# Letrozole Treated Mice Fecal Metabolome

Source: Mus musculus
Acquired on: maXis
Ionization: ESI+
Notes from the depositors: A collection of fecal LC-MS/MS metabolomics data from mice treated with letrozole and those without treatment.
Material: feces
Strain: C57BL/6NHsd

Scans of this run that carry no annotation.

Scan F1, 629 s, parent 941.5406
117.0671	100;
941.5490	64;
291.1698	58;
157.0933	48;
233.1354	43;
175.1000	40;
159.1087	37;
465.2726	35;
186.0912	27;
349.1976	26

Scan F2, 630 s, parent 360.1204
105.0109	100;
163.0467	50;
106.0176	12;
77.0247	9;
191.0360	6;
163.0865	5;
164.8982	5

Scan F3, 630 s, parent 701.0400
117.0691	100;
175.1005	60;
233.1351	55;
157.0937	38;
226.9132	28;
244.1217	24;
433.2077	23;
609.2861	23;
172.0775	22;
133.0624	22

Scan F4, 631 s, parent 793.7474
175.1012	100;
117.0685	72;
233.1341	63;
157.0935	58;
793.7373	26;
115.0509	25;
177.0784	22;
291.1673	20;
792.0996	16;
133.0607	15

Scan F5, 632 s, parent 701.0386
175.1008	100;
117.0669	68;
233.1333	53;
505.2523	35;
679.3522	32;
99.0598	29;
215.1110	29;
563.2879	28;
313.1474	26;
447.2203	26

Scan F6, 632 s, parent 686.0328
233.1337	100;
175.1011	98;
117.0674	70;
115.0534	44;
291.1675	36;
133.0594	33;
505.2569	31;
682.3410	30;
651.3246	29;
593.2972	28

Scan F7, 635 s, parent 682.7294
365.0769	100;
337.0498	54;
366.0791	48;
338.0522	19;
175.1009	11;
117.0674	11;
157.0943	9;
233.1345	7;
367.0803	6;
215.1264	5

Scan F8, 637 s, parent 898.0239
175.1027	100;
157.0938	92;
233.1352	83;
898.0231	81;
117.0682	64;
99.0593	50;
215.1089	48;
291.1656	45;
299.6806	33;
244.1230	31

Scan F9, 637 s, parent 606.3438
117.0675	100;
447.2209	94;
505.2533	83;
233.1318	62;
389.1922	54;
175.1026	44;
186.0918	39;
337.0489	37;
563.2814	34;
291.1703	32

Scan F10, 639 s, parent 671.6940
117.0675	100;
233.1330	83;
175.1017	70;
505.2493	63;
157.0946	40;
133.0599	37;
447.2201	35;
579.2802	34;
463.2107	31;
347.1485	29

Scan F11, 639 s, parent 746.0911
233.1340	100;
175.1009	98;
117.0677	80;
157.0945	38;
291.1639	36;
115.0552	35;
563.2878	33;
215.1052	33;
244.1244	30;
133.0588	27

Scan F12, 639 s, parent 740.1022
233.1364	100;
175.1028	84;
157.0922	48;
447.2190	38;
186.0900	38;
117.0659	37;
389.1905	34;
737.3904	34;
679.3496	31;
115.0519	30

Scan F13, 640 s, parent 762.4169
233.1355	100;
175.1013	94;
117.0676	69;
157.0966	55;
337.0486	30;
115.0520	28;
760.0660	22;
291.1658	22;
447.2075	21;
737.3860	21

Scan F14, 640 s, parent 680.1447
365.0756	100;
337.0483	41;
366.0801	24;
338.0526	10

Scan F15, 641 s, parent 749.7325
233.1365	100;
175.1019	76;
117.0684	73;
157.0943	71;
115.0541	51;
87.0254	29;
291.1688	28;
623.3214	27;
347.1430	25;
99.0592	24

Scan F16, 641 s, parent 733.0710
117.0683	100;
175.1006	78;
233.1355	69;
157.0936	54;
133.0619	26;
337.0494	24;
115.0519	22;
226.9161	20;
405.1806	19;
239.1121	18

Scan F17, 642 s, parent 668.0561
233.1354	100;
175.1031	96;
117.0680	84;
157.0947	58;
447.2183	57;
291.1681	52;
99.0592	37;
505.2558	36;
463.2093	36;
563.2885	33

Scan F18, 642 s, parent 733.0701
175.1017	100;
117.0699	83;
233.1356	71;
157.0955	54;
226.9127	37;
176.1053	26;
337.0467	22;
563.2861	22;
680.3413	20;
465.2930	18

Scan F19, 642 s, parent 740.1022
175.1003	100;
233.1352	92;
117.0673	69;
115.0531	50;
157.0926	44;
291.1704	41;
505.2518	35;
563.2853	30;
447.2217	30;
737.3855	28

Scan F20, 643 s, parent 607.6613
389.1863	100;
447.2191	63;
117.0694	57;
563.2846	55;
233.1366	54;
505.2536	52;
175.0996	39;
186.0907	31;
438.2173	26;
331.1524	21

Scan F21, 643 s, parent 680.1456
365.0756	100;
337.0486	45;
366.0779	18;
338.0525	9

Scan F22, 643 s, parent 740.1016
233.1341	100;
117.0678	87;
175.1030	67;
115.0534	44;
291.1679	43;
389.1900	38;
505.2505	38;
679.3573	38;
349.1972	29;
447.2184	28

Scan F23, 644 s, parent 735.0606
175.1009	100;
117.0698	55;
233.1355	43;
157.0922	42;
99.0607	29;
563.2938	24;
695.3519	24;
133.0616	22;
115.0537	22;
87.0249	21

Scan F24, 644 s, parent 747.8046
175.1147	100;
233.1540	78;
117.0780	66;
157.1063	53;
115.0635	45;
745.4466	35;
745.1213	33;
745.7871	32;
505.2959	29;
744.7858	26

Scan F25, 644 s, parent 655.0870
337.0757	100;
338.0784	91;
339.0800	20;
175.1148	12;
233.1522	11;
117.0776	10;
157.1084	7;
291.1908	6;
477.2602	5;
505.2918	5

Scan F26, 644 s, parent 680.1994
365.1048	100;
337.0764	41;
366.1082	21;
338.0786	7

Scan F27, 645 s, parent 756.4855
117.0768	100;
233.1534	97;
175.1175	79;
291.1909	72;
157.1059	54;
115.0613	45;
445.1960	43;
433.2412	38;
563.3320	32;
87.0311	30

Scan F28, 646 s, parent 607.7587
447.2902	100;
175.1285	99;
563.3781	87;
505.3335	83;
389.2472	74;
117.0875	66;
233.1737	51;
115.0716	43;
313.1973	38;
438.2858	36

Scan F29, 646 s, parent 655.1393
337.1028	100;
338.1061	95;
339.1082	15;
175.1291	11;
233.1712	11;
117.0876	10;
115.0704	5;
447.2897	5;
621.4222	5;
291.2151	5

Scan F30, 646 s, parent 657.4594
175.1304	100;
233.1704	88;
117.0858	70;
447.2895	62;
505.3350	56;
621.4156	50;
651.4263	48;
477.3006	47;
419.2561	37;
157.1191	37

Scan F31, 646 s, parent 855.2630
175.1291	100;
233.1694	38;
117.0873	38;
157.1182	33;
273.1860	22;
87.0401	21;
349.2584	21;
547.3618	19;
291.2183	16;
626.4047	16

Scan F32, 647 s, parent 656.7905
175.1299	100;
338.1025	92;
157.1183	87;
233.1718	83;
447.2883	72;
337.1010	68;
117.0857	67;
419.2610	61;
389.2546	58;
563.3762	57

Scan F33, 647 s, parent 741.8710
175.1298	100;
233.1724	58;
447.2936	50;
157.1199	46;
117.0857	45;
244.1604	38;
291.2160	37;
679.4556	36;
505.3305	33;
621.4156	33

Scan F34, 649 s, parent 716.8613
175.1302	100;
233.1730	74;
117.0863	60;
157.1175	48;
349.2603	28;
291.2131	24;
651.4232	22;
176.1321	22;
244.1633	22;
99.0748	19

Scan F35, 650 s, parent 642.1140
175.1292	100;
117.0860	99;
233.1730	81;
157.1181	80;
505.3348	76;
433.2774	75;
491.3208	71;
115.0714	65;
291.2132	61;
563.3839	59

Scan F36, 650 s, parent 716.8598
175.1291	100;
117.0872	87;
233.1744	65;
291.2176	44;
157.1181	37;
115.0722	37;
349.2584	21;
447.2851	20;
159.1311	20;
87.0388	19

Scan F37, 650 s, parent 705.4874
365.1343	100;
366.1377	16;
233.1723	12;
175.1283	9;
117.0864	7;
157.1177	6

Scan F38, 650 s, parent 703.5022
365.1342	100;
175.1301	27;
117.0866	19;
233.1721	17;
157.1172	12;
115.0691	9;
291.2154	8;
226.9453	8;
215.1655	7;
362.9220	6

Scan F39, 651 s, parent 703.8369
365.1323	100;
117.0866	17;
226.9488	12;
175.1310	11;
233.1721	10;
115.0724	6;
430.9124	6;
291.2131	6;
234.1761	6;
157.1189	5

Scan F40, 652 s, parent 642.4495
175.1295	100;
447.2928	96;
505.3344	74;
157.1196	68;
117.0861	64;
389.2522	52;
491.3191	51;
233.1737	43;
215.1608	41;
433.2776	41

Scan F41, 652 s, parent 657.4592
233.1711	100;
117.0866	94;
419.2581	88;
477.3020	77;
157.1179	62;
175.1302	60;
447.2922	59;
621.4125	58;
651.4376	55;
115.0725	54

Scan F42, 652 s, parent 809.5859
175.1306	100;
117.0867	82;
233.1692	60;
157.1183	58;
115.0719	51;
99.0757	48;
133.0818	46;
291.2152	33;
215.1624	28;
166.1219	21

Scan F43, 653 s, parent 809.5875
233.1742	100;
117.0868	95;
175.1296	64;
157.1170	57;
115.0713	51;
133.0842	35;
291.2127	32;
806.5641	31;
215.1609	31;
337.1068	30

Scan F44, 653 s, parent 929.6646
929.6602	100;
175.1284	56;
233.1734	43;
737.4937	33;
157.1173	31;
927.1907	29;
447.2949	29;
563.3723	27;
117.0845	26;
927.6916	22

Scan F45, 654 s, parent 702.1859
175.1285	100;
233.1724	98;
117.0864	73;
157.1184	37;
226.9485	33;
447.2920	31;
291.2187	31;
234.1769	26;
89.0555	25;
99.0748	21

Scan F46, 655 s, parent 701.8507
175.1301	100;
233.1701	82;
157.1182	81;
117.0872	58;
291.2124	38;
99.0756	30;
679.4536	26;
405.2390	26;
623.3920	25;
226.9471	21

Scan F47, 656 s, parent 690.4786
175.1292	100;
233.1722	75;
117.0881	69;
291.2188	29;
637.4185	27;
115.0742	24;
679.4560	24;
157.1163	23;
273.1786	20;
419.2566	19

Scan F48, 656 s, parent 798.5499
175.1304	100;
233.1729	88;
117.0852	50;
157.1208	48;
115.0721	31;
798.5540	31;
215.1612	25;
796.5644	21;
133.0811	21;
537.3187	21

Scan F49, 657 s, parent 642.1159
447.2927	100;
117.0885	100;
175.1300	86;
233.1730	84;
433.2791	74;
505.3309	72;
621.4175	71;
607.4014	71;
389.2477	69;
563.3729	66

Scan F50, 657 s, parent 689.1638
117.0869	100;
175.1295	81;
291.2112	58;
233.1760	51;
157.1161	39;
505.3301	37;
99.0775	28;
621.4208	27;
679.4532	25;
405.2431	24

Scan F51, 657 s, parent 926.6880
233.1719	100;
117.0874	81;
926.6888	60;
175.1304	58;
157.1201	41;
244.1608	39;
291.2163	28;
159.1353	22;
215.1624	19;
115.0708	19

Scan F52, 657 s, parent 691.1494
175.1290	100;
233.1727	45;
117.0867	41;
157.1204	34;
389.2504	30;
679.4545	28;
448.2997	26;
186.1187	23;
637.4056	21;
593.3773	20

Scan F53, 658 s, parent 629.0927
629.0933	100;
447.2927	52;
505.3359	49;
175.1289	46;
389.2514	46;
621.4147	42;
233.1735	39;
563.3744	38;
467.3063	33;
117.0879	29

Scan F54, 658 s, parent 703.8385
365.1334	100;
117.0869	40;
233.1710	36;
175.1309	33;
157.1193	24;
389.2446	14;
291.2144	13;
226.9513	12;
621.4182	11;
115.0705	11

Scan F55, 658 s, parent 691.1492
175.1293	100;
233.1702	98;
117.0874	90;
291.2130	50;
157.1197	50;
115.0695	37;
621.4223	29;
244.1631	28;
607.3976	28;
405.2464	27

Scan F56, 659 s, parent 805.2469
233.1740	100;
175.1320	83;
117.0863	81;
157.1183	60;
226.9499	33;
103.0710	30;
99.0739	29;
362.9233	28;
137.1000	22;
291.2153	22

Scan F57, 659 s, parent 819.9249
117.0870	100;
233.1740	49;
175.1315	45;
157.1193	43;
226.9496	35;
349.2570	34;
99.0772	33;
291.2124	31;
115.0724	25;
235.1529	20

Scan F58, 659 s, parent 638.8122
175.1305	100;
117.0864	81;
389.2455	66;
491.3200	57;
447.2928	55;
621.4167	51;
433.2766	48;
337.1026	45;
291.2152	43;
215.1413	39

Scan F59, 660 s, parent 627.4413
447.2928	100;
505.3333	83;
233.1730	75;
175.1297	72;
621.4177	71;
563.3777	68;
117.0869	67;
389.2464	60;
215.1433	29;
115.0705	29

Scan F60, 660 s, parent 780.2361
175.1291	100;
117.0873	78;
233.1710	71;
157.1180	64;
291.2158	57;
115.0705	38;
89.0548	26;
239.1512	24;
234.1762	23;
337.0992	22

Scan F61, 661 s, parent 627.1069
389.2491	100;
563.3750	91;
621.4182	87;
505.3360	85;
117.0879	76;
233.1717	70;
175.1297	67;
447.2939	56;
351.2232	38;
506.3362	35

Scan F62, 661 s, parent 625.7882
447.2900	100;
233.1742	94;
117.0883	93;
621.4142	85;
175.1293	80;
505.3368	68;
389.2516	62;
157.1189	48;
563.3790	42;
506.3393	33

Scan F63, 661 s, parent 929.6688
929.6712	100;
233.1722	50;
291.2132	44;
927.1944	44;
117.0889	40;
186.1213	39;
926.6867	38;
175.1289	36;
157.1208	32;
927.6986	28

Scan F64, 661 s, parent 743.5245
117.0874	100;
233.1718	85;
175.1289	75;
157.1189	48;
737.5028	45;
447.2935	41;
389.2517	34;
115.0712	33;
738.5052	32;
679.4614	32

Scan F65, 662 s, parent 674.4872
365.1353	100;
337.1022	43;
233.1716	32;
157.1191	25;
117.0849	17;
175.1294	16;
230.1469	12;
291.2150	12;
505.3323	11;
593.3807	11

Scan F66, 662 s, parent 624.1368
447.2910	100;
175.1289	95;
117.0862	83;
389.2529	80;
621.4168	75;
505.3328	72;
233.1712	62;
563.3743	50;
157.1173	32;
371.2409	31

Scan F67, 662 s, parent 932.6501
929.6669	100;
932.6515	80;
175.1288	67;
929.1632	56;
302.2051	50;
679.4574	43;
244.1610	41;
930.1704	39;
737.5068	34;
186.1201	34

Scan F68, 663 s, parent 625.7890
175.1315	100;
233.1729	86;
505.3346	85;
563.3751	73;
117.0867	71;
447.2922	69;
621.4165	64;
389.2530	59;
186.1194	50;
157.1184	47

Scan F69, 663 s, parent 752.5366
233.1745	100;
157.1191	47;
175.1283	40;
117.0868	32;
215.1604	30;
133.0793	20;
349.2560	20;
186.1212	18;
99.0763	18;
159.1325	18

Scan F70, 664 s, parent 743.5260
175.1283	100;
117.0882	91;
233.1711	80;
505.3320	79;
447.2962	72;
679.4527	70;
737.4977	67;
157.1204	66;
621.4216	62;
186.1211	55

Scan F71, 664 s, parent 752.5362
175.1296	100;
117.0871	74;
233.1717	59;
157.1185	47;
115.0717	41;
291.2190	23;
251.1858	20;
535.3460	18;
410.2497	16;
679.4531	16

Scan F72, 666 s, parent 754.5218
117.0867	100;
233.1701	63;
175.1288	53;
157.1170	52;
291.2138	43;
133.0814	35;
115.0711	30;
505.3297	27;
177.1113	26;
521.3355	25

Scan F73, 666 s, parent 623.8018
447.2905	100;
233.1715	92;
621.4166	85;
563.3809	74;
117.0868	73;
175.1304	71;
505.3307	66;
186.1211	62;
389.2470	50;
291.2112	49

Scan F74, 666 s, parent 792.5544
233.1700	100;
175.1297	80;
117.0864	54;
291.2104	49;
157.1198	44;
215.1409	35;
115.0727	32;
447.2927	27;
257.8276	24;
234.1749	20

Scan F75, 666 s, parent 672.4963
233.1733	100;
157.1204	67;
115.0697	49;
117.0872	48;
175.1288	41;
477.3017	32;
447.2971	26;
186.1197	25;
349.2557	23;
419.2590	23

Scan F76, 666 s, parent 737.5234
233.1721	100;
175.1290	91;
157.1179	39;
117.0886	35;
291.2154	34;
349.2562	32;
563.3749	26;
679.4618	25;
447.2947	23;
115.0680	22

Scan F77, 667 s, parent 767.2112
233.1716	100;
117.0867	95;
175.1291	89;
157.1179	61;
115.0719	60;
99.0749	48;
291.2141	46;
186.1208	19;
391.2232	18;
226.9464	17

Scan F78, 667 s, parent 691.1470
175.1293	100;
117.0863	96;
233.1732	67;
563.3726	53;
186.1187	48;
157.1177	44;
447.2877	43;
389.2470	42;
291.2131	41;
679.4518	41

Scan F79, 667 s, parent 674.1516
175.1294	100;
365.1346	77;
117.0860	73;
233.1712	66;
563.3768	51;
157.1175	47;
505.3302	42;
447.2946	39;
99.0765	38;
477.3009	36

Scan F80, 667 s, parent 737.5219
233.1708	100;
175.1289	98;
117.0867	66;
157.1182	41;
291.2158	29;
621.4135	27;
226.9497	26;
447.2898	23;
159.1329	22;
679.4600	22

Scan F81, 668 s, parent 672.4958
175.1291	100;
117.0858	72;
233.1711	64;
115.0708	40;
197.1120	32;
419.2593	31;
447.2892	31;
157.1203	30;
291.2123	29;
477.2940	26

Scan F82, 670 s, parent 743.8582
117.0876	100;
563.3789	88;
679.4661	82;
741.1652	79;
233.1681	74;
175.1309	71;
737.4919	65;
291.2149	64;
621.4288	60;
157.1187	59

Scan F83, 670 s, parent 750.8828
117.0880	100;
175.1295	92;
233.1709	79;
157.1185	64;
99.0753	33;
291.2144	30;
115.0731	28;
349.2534	26;
133.0823	21;
197.1136	21

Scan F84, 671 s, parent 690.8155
175.1296	100;
117.0884	70;
157.1188	59;
115.0724	47;
233.1718	45;
389.2522	43;
505.3364	35;
405.2446	33;
463.2885	31;
447.2924	28

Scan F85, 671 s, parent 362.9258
105.0294	100;
163.0754	27;
226.9597	11;
165.0745	7;
124.0452	7;
90.9709	6;
158.9564	6;
143.0839	5;
361.1573	5;
160.1188	5

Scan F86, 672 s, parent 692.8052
692.7989	100;
117.0887	63;
233.1724	52;
157.1196	39;
115.0716	37;
505.3362	34;
446.2822	33;
389.2502	32;
563.3773	30;
420.8825	30

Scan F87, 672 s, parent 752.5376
117.0875	100;
175.1304	96;
233.1743	84;
157.1197	70;
99.0757	44;
115.0707	38;
291.2103	36;
133.0831	35;
215.1573	24;
87.0386	24

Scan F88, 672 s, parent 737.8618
233.1739	100;
175.1298	84;
117.0864	70;
157.1193	39;
291.2175	27;
99.0758	26;
244.1597	26;
621.4155	24;
226.9520	24;
273.1946	23

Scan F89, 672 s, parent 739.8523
233.1710	100;
117.0867	86;
157.1187	81;
175.1291	74;
291.2159	42;
99.0745	37;
447.2927	37;
679.4568	34;
563.3749	32;
115.0713	32

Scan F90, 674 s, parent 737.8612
117.0867	100;
233.1719	95;
175.1297	88;
157.1198	55;
291.2169	34;
186.1225	33;
563.3759	30;
447.2922	27;
115.0725	24;
505.3334	24

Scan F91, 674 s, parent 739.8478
175.1294	100;
233.1726	87;
117.0868	71;
157.1204	51;
621.4084	38;
186.1221	30;
563.3796	28;
291.2172	27;
244.1634	25;
215.1533	25

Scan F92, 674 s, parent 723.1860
233.1700	100;
117.0883	80;
175.1303	51;
291.2108	39;
157.1199	31;
477.2982	31;
621.4224	24;
468.2955	22;
338.1014	21;
186.1185	20

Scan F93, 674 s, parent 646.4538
337.1036	100;
175.1296	35;
621.4107	14;
563.3692	11;
389.2437	11;
117.0880	10;
197.1071	9;
291.2144	9;
447.2892	8;
233.1719	8

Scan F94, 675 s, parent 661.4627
117.0858	100;
175.1309	88;
621.4203	66;
447.2950	53;
389.2489	51;
563.3765	50;
505.3367	48;
186.1192	47;
233.1701	47;
402.2647	43

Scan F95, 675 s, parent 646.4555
337.1028	100;
233.1710	17;
117.0856	16;
215.1497	15;
186.1194	15;
389.2457	15;
175.1285	14;
447.2910	13;
643.7659	13;
157.1188	13

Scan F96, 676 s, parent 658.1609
175.1280	100;
117.0865	68;
233.1716	63;
447.2901	60;
607.3989	55;
157.1176	52;
291.2160	47;
505.3345	38;
549.3644	36;
115.0716	36

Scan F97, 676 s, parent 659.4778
117.0870	100;
175.1294	97;
115.0717	54;
233.1716	53;
505.3344	40;
433.2759	34;
621.4186	30;
375.2361	28;
157.1176	28;
491.3192	27

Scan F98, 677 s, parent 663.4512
663.4450	100;
447.2943	83;
233.1739	57;
175.1291	54;
431.2782	42;
438.2907	39;
433.2757	38;
621.4152	37;
208.1313	37;
389.2499	36

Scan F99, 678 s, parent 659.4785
233.1721	100;
175.1298	94;
117.0872	87;
447.2900	49;
505.3329	43;
157.1190	37;
549.3622	35;
621.4214	35;
433.2770	35;
563.3743	33

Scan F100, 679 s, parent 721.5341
175.1294	100;
117.0876	87;
233.1740	85;
157.1183	52;
133.0825	41;
115.0722	39;
197.1106	39;
87.0386	39;
234.1752	34;
177.1080	31

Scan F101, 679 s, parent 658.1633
233.1723	100;
117.0868	63;
175.1305	55;
157.1197	54;
563.3751	51;
433.2776	43;
505.3372	39;
447.2966	32;
115.0733	30;
621.4175	28

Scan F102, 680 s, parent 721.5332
117.0873	100;
233.1726	68;
175.1296	66;
157.1176	39;
115.0713	34;
291.2153	28;
177.1109	21;
709.4669	21;
447.3000	19;
337.1039	17

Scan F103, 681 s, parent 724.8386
175.1298	100;
117.0877	72;
233.1722	53;
157.1190	53;
115.0695	30;
621.4088	29;
349.2556	26;
447.2909	25;
679.4504	21;
449.2683	20

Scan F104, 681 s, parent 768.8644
175.1299	100;
117.0881	94;
157.1192	62;
233.1725	34;
505.3342	34;
563.3662	33;
447.2878	33;
226.9478	30;
389.2528	28;
430.9139	24

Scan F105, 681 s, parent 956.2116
175.1306	100;
233.1703	97;
956.2177	77;
157.1198	77;
117.0872	71;
389.2666	53;
679.4600	51;
737.4879	46;
115.0720	37;
262.1963	32

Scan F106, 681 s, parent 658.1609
175.1298	100;
233.1739	84;
117.0876	75;
447.2925	72;
433.2763	58;
157.1177	52;
115.0740	50;
505.3360	46;
489.3196	44;
273.1913	36

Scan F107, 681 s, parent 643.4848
447.2929	100;
117.0878	91;
175.1304	88;
563.3779	71;
233.1731	71;
389.2458	59;
621.4167	53;
291.2118	47;
467.3023	35;
244.1668	34

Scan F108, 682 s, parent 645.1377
117.0868	100;
233.1726	96;
447.2928	83;
175.1302	74;
505.3324	70;
621.4175	66;
563.3762	56;
409.2691	53;
389.2488	53;
291.2137	44

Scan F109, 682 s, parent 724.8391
175.1289	100;
233.1721	77;
117.0866	50;
157.1177	44;
115.0709	39;
244.1666	33;
681.4464	31;
215.1407	31;
349.2535	31;
449.2726	30

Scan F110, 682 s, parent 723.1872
175.1300	100;
117.0871	73;
157.1177	55;
233.1731	48;
115.0718	35;
291.2145	30;
447.2945	29;
468.3054	25;
253.1609	21;
681.4458	20

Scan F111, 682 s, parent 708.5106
365.1346	100;
366.1371	29;
233.1727	11;
157.1183	9;
117.0880	8;
175.1304	8;
367.1434	7;
115.0703	5;
186.1190	4;
337.1018	4

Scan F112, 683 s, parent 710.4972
365.1340	100;
366.1387	20;
175.1304	16;
117.0872	10;
233.1714	8;
367.1393	6;
505.3412	6;
563.3745	5;
99.0765	5;
695.4536	5

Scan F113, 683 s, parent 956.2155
956.2148	100;
273.1859	89;
175.1306	83;
117.0866	61;
233.1737	51;
679.4672	51;
157.1153	48;
215.1454	46;
621.4156	44;
505.3394	42

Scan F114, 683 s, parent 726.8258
726.8267	100;
233.1728	74;
175.1311	68;
157.1202	47;
447.2934	45;
505.3313	40;
117.0866	35;
115.0727	29;
433.2819	29;
446.2818	27

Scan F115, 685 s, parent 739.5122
117.0863	100;
175.1293	66;
233.1725	65;
157.1180	33;
186.1204	31;
737.5051	28;
679.4542	28;
447.2891	27;
291.2137	26;
621.4165	23

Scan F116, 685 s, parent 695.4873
175.1301	100;
233.1713	56;
117.0856	45;
226.9482	29;
337.0991	25;
447.2876	23;
496.3271	22;
505.3266	22;
477.3025	21;
365.1373	19

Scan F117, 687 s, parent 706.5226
365.1336	100;
366.1345	20;
117.0871	12;
175.1295	11;
233.1730	10;
157.1198	5;
191.1238	5;
695.4491	4;
226.9503	4;
115.0739	4

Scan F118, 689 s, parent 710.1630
365.1348	100;
366.1373	32;
117.0873	22;
157.1178	20;
175.1310	17;
233.1717	16;
186.1209	12;
679.4594	10;
563.3794	9;
447.2901	9
